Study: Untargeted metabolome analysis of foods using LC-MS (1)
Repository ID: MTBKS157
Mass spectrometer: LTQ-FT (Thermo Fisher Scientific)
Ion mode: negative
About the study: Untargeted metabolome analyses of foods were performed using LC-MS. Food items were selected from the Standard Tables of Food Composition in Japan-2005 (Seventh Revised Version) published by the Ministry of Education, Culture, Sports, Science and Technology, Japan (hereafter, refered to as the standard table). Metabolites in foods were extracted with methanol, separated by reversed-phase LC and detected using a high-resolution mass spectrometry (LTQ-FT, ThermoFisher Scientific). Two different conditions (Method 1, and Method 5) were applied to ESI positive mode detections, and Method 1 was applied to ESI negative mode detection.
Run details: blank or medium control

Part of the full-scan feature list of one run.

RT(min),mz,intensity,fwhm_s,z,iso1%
90.90,502.216,6.1e2,27,-,-
90.96,690.513,1.9e3,17,-,-
90.96,789.154,1.3e3,34,-,-
90.96,424.938,9.3e2,17,-,-
91.02,613.779,1.6e3,24,-,-
91.02,552.405,1.0e3,20,-,-
91.02,394.575,6.8e2,17,-,-
91.02,502.188,6.1e2,34,-,-
91.07,329.233,1.2e3,180,-,-
91.07,460.358,7.4e2,37,-,-
91.07,358.250,7.3e2,85,-,-
91.13,789.174,1.3e3,27,-,-
91.18,315.254,1.2e3,165,-,-
91.18,326.188,8.2e2,157,-,-
91.18,442.974,6.6e2,61,-,-
91.24,341.252,1.6e3,85,-,-
91.24,251.071,8.9e2,333,-,-
91.30,269.212,5.3e2,95,-,-
91.36,407.284,8.5e2,75,-,-
91.36,426.243,8.1e2,60,-,-
91.36,1165.991,8.0e2,131,-,-
91.36,344.271,5.3e2,24,-,-
91.41,789.182,1.1e3,27,-,-
91.41,613.820,9.1e2,34,-,-
91.41,340.240,8.7e2,147,-,-
91.47,403.252,1.1e3,254,-,-
91.47,424.956,6.1e2,74,-,-
91.59,1380.970,1.1e3,30,-,-
91.59,1104.788,7.2e2,24,-,-
91.59,613.768,5.6e2,41,-,-
91.64,552.424,1.2e3,40,-,-
91.64,532.131,8.0e2,47,-,-
91.64,502.205,6.8e2,60,-,-
91.64,564.723,6.3e2,286,-,-
91.64,804.470,5.3e2,36,-,-
91.70,613.803,2.0e3,70,-,-
91.70,789.169,1.3e3,43,-,-
91.70,424.945,9.0e2,36,-,-
91.86,804.506,1.7e3,20,1,40
91.86,784.449,1.6e3,23,-,-
91.86,854.489,1.5e3,20,1,37
91.86,552.431,1.3e3,26,-,-
91.86,1381.020,1.2e3,33,-,-
91.86,394.596,1.1e3,20,-,-
91.86,570.199,1.0e3,30,-,-
91.86,424.951,9.6e2,20,-,-
91.86,524.194,8.8e2,23,-,-
91.86,786.445,8.8e2,36,-,-
91.86,1104.830,8.7e2,57,-,-
91.86,460.360,7.8e2,51,-,-
91.86,920.706,7.7e2,20,-,-
91.86,552.138,7.5e2,23,-,-
91.86,550.141,7.3e2,26,-,-
91.86,502.198,7.2e2,67,-,-
91.86,794.479,6.8e2,20,-,-
91.91,311.223,1.5e3,244,1,23
91.91,408.269,1.1e3,77,-,-
91.91,620.181,8.8e2,20,-,-
91.97,789.179,1.4e3,16,-,-
91.97,649.089,6.3e2,13,-,-
91.97,269.212,5.3e2,20,-,-
92.02,519.337,1.1e3,63,-,-
92.02,676.108,1.0e3,16,-,-
92.02,460.366,6.4e2,20,-,-
92.02,258.216,5.2e2,36,-,-
92.08,690.510,1.9e3,63,-,-
92.08,613.792,1.8e3,46,-,-
92.08,789.149,1.3e3,20,-,-
92.08,373.045,6.2e2,26,-,-
92.08,460.343,5.9e2,26,-,-
92.13,267.233,9.1e2,178,-,-
92.13,314.242,7.8e2,115,-,-
92.19,1380.942,8.6e2,20,-,-
92.19,460.332,5.9e2,37,-,-
92.25,211.207,1.1e3,87,-,-
92.30,690.554,2.0e3,20,-,-
92.30,789.202,1.4e3,27,-,-
92.30,424.961,1.2e3,23,-,-
92.30,394.608,1.1e3,24,-,-
92.30,326.188,8.0e2,60,-,-
92.30,285.029,7.5e2,44,-,-
92.30,426.243,6.6e2,60,-,-
92.30,1104.868,5.9e2,24,-,-
92.36,619.498,6.4e2,34,-,-
92.42,273.207,1.7e3,47,-,-
92.48,424.925,6.7e2,24,-,-
92.53,451.307,6.4e2,27,-,-
92.53,285.207,5.8e2,57,-,-
92.53,468.235,5.6e2,20,-,-
92.59,613.792,1.8e3,13,-,-
92.59,552.416,1.1e3,13,-,-
92.59,424.938,1.0e3,34,-,-
92.59,394.582,9.4e2,37,-,-
92.59,421.245,6.7e2,148,-,-
92.59,633.477,6.5e2,44,-,-
92.64,285.244,8.5e2,103,-,-
92.64,227.165,5.4e2,67,-,-
92.70,613.805,2.0e3,37,-,-
92.70,789.172,1.5e3,50,-,-
92.70,552.425,1.4e3,50,-,-
92.70,394.591,1.1e3,36,-,-
92.70,1381.016,1.1e3,27,-,-
92.70,460.355,8.2e2,43,-,-
92.70,920.695,8.0e2,53,-,-
92.75,358.250,7.4e2,113,-,-
92.81,454.274,5.5e2,30,-,-
92.86,613.811,1.4e3,20,-,-
92.86,424.946,1.1e3,43,-,-
92.86,255.197,6.0e2,36,-,-
92.92,620.181,1.4e3,13,-,-
92.92,570.199,9.6e2,17,-,-
92.92,804.470,5.7e2,13,-,-
92.97,690.516,1.8e3,13,-,-
92.97,407.284,9.5e2,110,-,-
92.97,920.679,7.0e2,13,-,-
92.97,502.206,6.6e2,47,-,-
93.03,253.254,7.1e2,280,-,-
93.08,1348.939,7.6e2,53,-,-
93.19,597.314,5.7e2,138,-,-
93.25,552.453,1.5e3,13,-,-
93.25,576.973,9.8e2,43,-,-
93.25,1088.797,8.7e2,23,-,-
93.25,492.970,6.8e2,53,-,-
93.25,269.213,5.3e2,33,-,-
93.31,789.208,1.7e3,20,-,-
93.31,251.238,1.5e3,126,-,-
93.31,424.961,9.3e2,23,-,-
93.31,394.605,8.6e2,23,-,-
93.31,460.372,5.5e2,23,-,-
93.36,373.278,5.7e2,62,-,-
93.41,679.501,5.7e2,93,-,-
93.41,454.275,5.2e2,47,-,-
93.52,331.249,1.6e3,127,-,-
93.52,408.269,1.3e3,129,-,-
93.52,676.108,1.2e3,23,1,41
93.58,649.089,1.3e3,27,1,29
93.58,373.045,8.0e2,20,-,-
93.63,789.185,1.6e3,20,-,-
93.69,337.133,5.4e2,91,-,-
93.69,255.197,5.3e2,42,-,-
93.69,225.222,5.3e2,53,-,-
93.75,613.810,1.7e3,17,-,-
93.75,329.234,1.7e3,164,1,22
93.75,552.430,1.1e3,17,-,-
93.75,397.255,7.4e2,142,-,-
93.75,340.204,5.7e2,107,-,-
93.75,611.472,5.5e2,40,-,-
93.91,313.239,2.0e3,22,-,-
93.91,862.408,1.0e3,32,-,-
93.91,876.388,9.0e2,47,-,-
93.91,534.128,8.7e2,41,-,-
93.91,556.183,6.8e2,28,-,-
93.97,789.195,2.0e3,16,-,-
93.97,552.436,1.9e3,44,-,-
93.97,424.953,1.6e3,28,-,-
93.97,790.455,9.3e2,37,-,-
93.97,795.444,5.4e2,28,-,-
94.02,575.143,1.9e3,15,-,-
94.02,1078.769,1.6e3,12,1,62
94.02,552.138,1.5e3,18,-,-
94.02,394.588,1.2e3,41,-,-
94.02,517.347,1.2e3,41,-,-
94.02,868.469,9.0e2,31,-,-
94.02,542.204,8.9e2,44,-,-
94.02,570.162,8.8e2,41,-,-
94.02,560.170,8.7e2,34,-,-
94.02,502.203,8.5e2,101,-,-
94.02,774.496,7.8e2,25,-,-
94.02,492.127,7.5e2,37,-,-
94.02,620.145,7.4e2,25,-,-
94.02,602.134,7.3e2,47,-,-
94.02,836.478,6.9e2,19,-,-
94.02,800.424,6.1e2,28,-,-
94.02,805.471,5.9e2,34,-,-
94.02,833.417,5.7e2,34,-,-
94.02,449.381,5.2e2,28,-,-
94.02,776.476,5.2e2,44,-,-
94.07,794.478,1.9e3,18,1,50
94.07,552.420,1.6e3,64,-,-
94.07,844.461,1.5e3,18,-,-
94.07,1381.026,1.4e3,25,-,-
94.07,520.342,1.3e3,25,-,-
94.07,532.131,1.3e3,64,-,-
94.07,1104.826,1.2e3,42,-,-
94.07,854.453,1.2e3,18,1,48
94.07,424.946,1.1e3,35,-,-
94.07,394.594,1.1e3,52,-,-
94.07,520.216,9.8e2,44,-,-
94.07,574.176,9.5e2,34,-,-
94.07,846.457,8.8e2,31,-,-
94.07,502.211,8.5e2,15,-,-
94.07,490.130,8.4e2,31,-,-
94.07,864.405,8.0e2,41,-,-
94.07,588.155,7.3e2,28,-,-
94.07,856.494,7.2e2,22,-,-
94.07,480.708,6.8e2,125,-,-
94.07,559.017,6.5e2,58,-,-
94.07,564.133,6.1e2,58,-,-
94.07,836.424,6.0e2,31,-,-
94.07,774.460,5.9e2,31,-,-
